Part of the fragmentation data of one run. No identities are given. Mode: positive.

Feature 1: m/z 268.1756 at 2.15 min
(111.044,10000), (97.029,5936), (141.055,5924), (113.060,5532), (173.081,5168), (180.101,4561), (136.062,4272), (192.794,4092), (126.065,3590), (165.981,3542)

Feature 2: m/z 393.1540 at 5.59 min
(393.150,10000), (375.139,3164), (329.139,2856), (347.150,2245), (375.182,1902), (357.133,1837), (283.133,1721), (311.164,1632), (287.128,1561), (149.023,1499)

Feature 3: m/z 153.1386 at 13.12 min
(89.002,10000), (112.018,9307), (117.959,3921), (98.007,3503), (153.139,2898), (101.011,2720), (135.970,2065), (111.968,1593), (100.014,1412), (140.975,1268)

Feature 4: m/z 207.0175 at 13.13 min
(115.964,10000), (133.975,4109), (156.991,1481), (184.002,1467), (116.972,791), (165.991,752), (165.113,448), (207.018,317), (190.098,295), (148.087,270)

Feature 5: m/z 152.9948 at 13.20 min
(89.002,10000), (111.968,7861), (112.018,7568), (98.007,4944), (129.979,3574), (117.959,3513), (100.015,3140), (135.970,2014), (88.004,1689), (88.952,1448)

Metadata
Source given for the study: environmental samples
Acquired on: Q Exactive
Study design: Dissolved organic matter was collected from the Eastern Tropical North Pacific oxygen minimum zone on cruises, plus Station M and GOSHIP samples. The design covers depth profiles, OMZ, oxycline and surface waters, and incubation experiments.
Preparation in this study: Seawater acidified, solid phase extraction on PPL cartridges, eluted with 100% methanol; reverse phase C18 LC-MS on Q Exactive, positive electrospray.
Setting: oxycline
Extract: solid phase extraction (PPL), methanol
Material: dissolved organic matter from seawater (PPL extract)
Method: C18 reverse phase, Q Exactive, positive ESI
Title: Lab ETNP 2017 and 2018
Accession: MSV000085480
